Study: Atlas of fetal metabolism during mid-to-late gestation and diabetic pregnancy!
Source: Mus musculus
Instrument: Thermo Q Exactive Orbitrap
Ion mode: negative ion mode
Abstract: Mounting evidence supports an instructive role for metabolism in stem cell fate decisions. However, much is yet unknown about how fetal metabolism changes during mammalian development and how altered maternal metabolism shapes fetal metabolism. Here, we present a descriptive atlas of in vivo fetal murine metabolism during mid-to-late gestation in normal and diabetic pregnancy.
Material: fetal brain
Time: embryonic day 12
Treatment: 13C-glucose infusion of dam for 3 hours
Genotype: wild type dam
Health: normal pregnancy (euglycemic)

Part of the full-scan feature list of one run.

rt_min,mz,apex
4.80,209.0392,3.6e4
4.80,166.0286,3.4e4
4.80,148.0218,3.4e4
4.80,127.0491,2.9e4
4.80,381.1851,2.4e4
4.80,418.1798,1.8e4
4.80,162.0750,1.5e4
4.80,177.0901,1.2e4
4.80,632.1675,1.1e4
4.85,150.0373,1.4e5
4.85,139.0127,1.3e5
4.85,195.0422,9.4e4
4.85,82.0279,7.3e4
4.85,104.0333,5.9e4
4.85,291.0810,5.3e4
4.85,231.0213,5.2e4
4.85,188.0340,5.1e4
4.85,244.0296,4.9e4
4.85,283.1311,4.9e4
4.85,134.0801,4.7e4
4.85,168.0256,4.6e4
4.85,296.0711,4.6e4
4.85,95.0231,4.5e4
4.85,100.0384,4.2e4
4.85,265.1207,3.5e4
4.85,148.0355,3.0e4
4.85,148.0622,2.6e4
4.85,211.1067,2.2e4
4.85,317.0979,2.2e4
4.85,232.0239,2.2e4
4.85,233.0192,2.1e4
4.85,147.9994,1.9e4
4.85,289.0654,1.9e4
4.85,319.0740,1.7e4
4.85,355.1150,1.7e4
4.85,266.0608,1.4e4
4.85,266.0872,1.3e4
4.85,212.0573,1.2e4
4.90,74.0229,1.5e5
4.90,233.0757,4.6e4
4.90,147.0408,2.7e4
4.90,182.0105,2.5e4
4.90,380.1280,2.1e4
4.90,148.0367,1.9e4
4.90,134.9710,1.4e4
4.90,126.0288,1.2e4
4.95,267.0713,9.3e4
4.95,146.0624,7.0e4
4.95,106.9417,5.2e4
4.95,293.0967,5.0e4
4.95,146.0485,3.3e4
4.95,322.0063,3.2e4
4.95,134.0259,3.0e4
4.95,406.1950,3.0e4
4.95,143.0440,2.3e4
4.95,357.1311,2.2e4
4.95,144.0467,1.8e4
4.95,84.0435,1.8e4
4.95,184.9672,1.6e4
4.95,154.0236,1.6e4
4.95,185.0547,1.4e4
4.95,112.9972,1.4e4
5.01,203.0652,1.5e5
5.01,225.0623,1.5e5
5.01,320.1589,1.4e5
5.01,126.9029,7.6e4
5.01,337.0416,6.3e4
5.01,209.0217,4.7e4
5.01,171.0390,3.4e4
5.01,176.0000,3.1e4
5.01,320.0596,2.4e4
5.01,317.9926,1.6e4
5.01,216.0855,1.2e4
5.01,262.1427,1.1e4
5.06,185.0197,1.1e5
5.06,182.0549,9.7e4
5.06,182.9341,9.0e4
5.06,182.9865,8.4e4
5.06,192.0311,8.2e4
5.06,414.1671,7.8e4
5.06,180.0314,4.0e4
5.06,103.9182,3.4e4
5.06,184.9312,3.0e4
5.06,320.0085,2.9e4
5.06,206.0753,2.2e4
5.06,158.0438,1.9e4
5.06,116.0484,1.9e4
5.06,241.0362,1.8e4
5.06,80.0099,1.7e4
5.06,141.0648,1.5e4
5.06,114.9343,1.5e4
5.06,167.0328,1.3e4
5.11,199.0036,1.3e5
5.11,155.0439,1.2e5
5.11,199.0242,1.2e5
5.11,102.0177,9.4e4
5.11,346.0879,8.5e4
5.11,338.0703,5.3e4
5.11,242.0413,5.0e4
5.11,316.1140,4.9e4
5.11,199.0212,3.6e4
5.11,368.0698,2.6e4
5.11,265.0549,2.4e4
5.11,225.0533,2.3e4
5.11,385.1155,1.9e4
5.11,144.1089,1.7e4
5.11,229.0695,1.5e4
5.11,329.1214,1.1e4
5.16,344.0724,1.8e5
5.16,259.1279,1.4e5
5.16,122.9737,1.2e5
5.16,225.0318,7.5e4
5.16,293.1121,7.2e4
5.16,161.0068,6.9e4
5.16,433.1194,6.2e4
5.16,373.0512,4.9e4
5.16,403.1086,4.3e4
5.16,389.0820,4.2e4
5.16,380.9856,4.0e4
5.16,434.1566,4.0e4
5.16,154.0487,3.6e4
5.16,336.0547,3.2e4
5.16,404.1642,3.1e4
5.16,437.1656,2.8e4
5.16,230.1013,2.1e4
5.16,284.0131,1.6e4
5.16,347.0156,1.6e4
5.21,199.0066,1.4e5
5.21,136.0382,1.2e5
5.21,199.0279,1.1e5
5.21,303.0090,1.1e5
5.21,199.0451,1.1e5
5.21,390.0774,7.1e4
5.21,265.0074,6.9e4
5.21,80.9724,5.9e4
5.21,357.0676,4.9e4
5.21,407.0652,4.6e4
5.21,420.1243,4.6e4
5.21,443.0429,4.5e4
5.21,302.0126,3.3e4
5.21,199.0506,3.1e4
5.21,199.0734,2.9e4
5.21,325.0336,2.5e4
5.21,121.0486,2.4e4
5.21,78.9567,2.1e4
5.21,422.1400,1.9e4
5.21,297.0121,1.9e4
5.21,224.0356,1.9e4
5.21,429.0467,1.8e4
5.21,460.6880,1.5e4
5.21,477.0557,1.5e4
5.21,359.0738,1.5e4
5.21,447.0878,1.2e4
5.21,426.1093,1.2e4
5.27,158.0266,1.0e5
5.27,191.0447,9.5e4
5.27,190.9869,8.4e4
5.27,113.0335,7.2e4
5.27,182.9698,6.4e4
5.27,159.0301,5.2e4
5.27,621.1048,3.8e4
5.27,236.9913,3.6e4
5.27,191.0534,3.0e4
5.27,349.0491,2.8e4
5.27,160.0229,2.3e4
5.27,373.0986,2.0e4
5.27,315.0001,2.0e4
5.27,160.0333,1.8e4
5.27,286.9891,1.7e4
5.27,437.0350,1.5e4
5.27,183.1005,1.2e4
5.27,155.0692,1.2e4
5.32,391.0295,2.2e5
5.32,413.0433,8.0e4
5.32,129.0007,6.9e4
5.32,388.0782,5.3e4
5.32,129.0117,5.1e4
5.32,261.0037,5.0e4
5.32,381.0280,4.9e4
5.32,399.0479,4.4e4
5.32,365.0332,4.0e4
5.32,317.0157,3.7e4
5.32,191.0877,3.4e4
5.32,632.1464,3.0e4
5.32,199.0590,2.7e4
5.32,610.1654,2.6e4
5.32,326.9812,2.0e4
5.32,198.9600,1.8e4
5.32,239.0154,1.7e4
5.32,254.9931,1.2e4
5.37,99.0066,1.8e5
5.37,182.9535,7.0e4
5.37,402.1042,6.4e4
5.37,390.0333,5.3e4
5.37,217.0136,4.7e4
5.37,261.0101,4.5e4
5.37,405.0252,3.4e4
5.37,184.9858,3.1e4
5.37,363.1032,2.8e4
5.37,275.0000,2.3e4
5.37,279.0963,2.2e4
5.37,296.9878,1.8e4
5.37,169.0849,1.7e4
5.37,621.2075,1.6e4
5.37,127.0128,1.4e4
5.37,219.0752,1.3e4
5.37,173.0240,1.3e4
5.42,191.0468,1.4e5
5.42,242.0762,9.4e4
5.42,129.0332,7.6e4
5.42,212.9994,7.0e4
5.42,363.0713,5.5e4
5.42,191.0062,4.2e4
5.42,184.9504,2.6e4
5.42,191.0317,2.5e4
5.42,576.1580,2.4e4
5.42,242.1013,2.4e4
5.42,295.9916,2.4e4
5.42,393.1139,2.3e4
5.42,116.0648,2.2e4
5.42,252.9920,2.1e4
5.42,304.9995,1.7e4
5.42,414.1223,1.5e4
5.47,171.0641,2.1e5
5.47,146.0800,1.7e5
5.47,443.1036,1.5e5
5.47,191.0266,9.9e4
5.47,191.0248,6.9e4
5.47,371.9715,5.9e4
5.47,129.0222,5.2e4
5.47,129.0122,5.1e4
5.47,116.0549,2.4e4
5.47,190.9806,2.1e4
5.47,433.1903,2.1e4
5.47,450.9447,2.0e4
5.47,450.9763,2.0e4
5.47,432.1033,1.6e4
5.47,129.9981,1.3e4
5.47,112.9972,1.3e4
5.47,137.0254,1.3e4
5.53,152.9936,2.0e5
5.53,187.0953,1.9e5
5.53,293.9949,1.4e5
5.53,435.0857,1.1e5
5.53,116.0833,4.6e4
5.53,129.0213,2.8e4
5.53,166.0771,2.4e4
5.53,116.0731,2.4e4
5.53,127.0380,2.2e4
5.53,401.0539,1.7e4
5.53,312.0085,1.7e4
5.53,132.8657,1.1e4
5.58,433.1193,5.8e4
5.58,129.0352,5.5e4
5.58,129.0018,5.1e4
5.58,152.5325,4.5e4
5.58,153.0282,4.0e4
5.58,412.1063,3.7e4
5.58,398.0972,3.5e4
5.58,191.0356,3.5e4
5.58,390.9783,3.0e4
5.58,190.9992,2.9e4
5.58,148.0608,2.5e4
5.58,454.1463,2.2e4
5.58,223.0263,1.8e4
5.58,246.9594,1.8e4
5.58,343.0503,1.8e4
5.58,129.0072,1.6e4
5.58,197.9555,1.5e4
5.58,306.0555,1.4e4
5.58,185.0548,1.1e4
5.63,128.0696,1.8e5
5.63,425.1017,1.1e5
5.63,265.0422,4.6e4
5.63,171.0754,4.5e4
5.63,364.9819,4.1e4
5.63,377.1388,4.1e4
5.63,391.5682,3.7e4
5.63,191.0489,3.6e4
5.63,188.9372,3.2e4
5.63,207.0488,2.6e4
5.63,116.0780,2.2e4
5.63,204.9107,1.9e4
5.63,116.0849,1.8e4
5.63,194.9380,1.6e4
5.63,350.0374,1.5e4
5.63,313.0016,1.3e4
5.63,94.9816,1.1e4
5.63,140.9635,1.0e4
5.69,151.0239,8.5e4
5.69,182.9539,6.7e4
5.69,122.9655,6.5e4
5.69,191.0440,4.9e4
5.69,150.0400,4.3e4
5.69,116.0561,4.2e4
5.69,290.0271,2.7e4
5.69,215.0453,2.4e4
5.69,298.9111,2.4e4
5.69,166.9552,2.3e4
5.69,355.0951,2.2e4
5.69,302.1332,2.2e4
5.69,208.0679,1.5e4
5.69,138.9394,1.5e4
5.69,336.1176,1.4e4
5.69,156.9411,1.4e4
5.69,266.0086,1.3e4
5.69,206.9478,1.3e4
5.69,137.0224,1.1e4
5.74,233.0758,2.1e5
5.74,105.0173,1.9e5
5.74,143.0440,9.3e4
5.74,784.1441,8.8e4
5.74,182.9864,7.7e4
5.74,184.9657,5.9e4
5.74,116.0593,4.9e4
5.74,206.0646,3.6e4
5.74,192.0858,2.8e4
5.74,272.0166,2.4e4
5.74,140.9759,2.4e4
5.74,455.0937,1.8e4
5.74,342.0403,1.8e4
5.74,260.1270,1.2e4
5.79,165.0746,1.8e5
5.79,149.0433,1.6e5
5.79,127.9969,5.2e4
5.79,134.9709,2.6e4
5.79,173.9554,2.4e4
5.79,240.0524,2.1e4
5.79,174.9525,1.9e4
5.79,220.9342,1.5e4
5.79,125.0335,1.5e4
5.79,209.0884,1.4e4
5.79,238.0925,1.2e4
5.79,229.0696,1.2e4
5.79,201.1224,1.2e4
5.85,254.0133,1.8e5
5.85,254.0318,1.6e5
5.85,189.0019,1.6e5
5.85,218.0285,1.1e5
5.85,187.1065,9.0e4
5.85,140.9841,8.2e4
5.85,296.0712,6.5e4
5.85,179.0329,5.8e4
5.85,114.0493,4.9e4
5.85,145.0597,4.8e4
5.85,154.9451,4.1e4
5.85,236.0028,4.1e4
5.85,154.0462,3.5e4
5.85,196.0265,3.4e4
5.85,288.0191,3.1e4
5.85,238.0287,2.8e4
5.85,420.1413,2.8e4
5.85,232.9223,2.7e4
5.85,343.0605,2.6e4
5.85,222.0419,2.6e4
5.85,342.1315,2.0e4
5.85,260.0109,1.7e4
5.85,253.0290,1.6e4
5.85,138.9854,1.3e4
5.85,205.0808,1.2e4
5.90,88.0385,1.2e5
5.90,131.0441,1.2e5
5.90,300.0370,1.0e5
5.90,212.0211,9.6e4
5.90,114.0405,9.0e4
5.90,226.0369,7.4e4
5.90,114.0500,5.6e4
5.90,128.0081,4.8e4
5.90,184.9657,4.7e4
5.90,235.9515,3.0e4
5.90,148.0311,2.8e4
5.90,172.0444,2.6e4
5.90,115.0510,2.6e4
5.90,283.0762,2.5e4
5.90,305.0091,2.4e4
5.90,201.0857,2.3e4
5.90,308.0105,2.3e4
5.90,429.1479,2.2e4
5.90,308.0550,2.1e4
5.90,406.8990,2.0e4
5.90,234.0597,1.8e4
5.90,188.0220,1.7e4
5.90,481.1492,1.6e4
5.90,208.9327,1.6e4
5.90,251.0993,1.4e4
5.90,157.0597,1.4e4
5.96,170.9947,1.9e5
5.96,354.0289,1.4e5
5.96,252.1068,1.1e5
5.96,242.0388,8.4e4
5.96,413.1331,6.7e4
5.96,229.0460,5.9e4
5.96,405.1011,5.1e4
5.96,166.0158,4.6e4
5.96,372.0906,4.5e4
5.96,317.1091,3.4e4
5.96,117.0641,3.3e4
5.96,218.0203,3.2e4
5.96,272.0591,3.1e4
5.96,162.0386,2.9e4
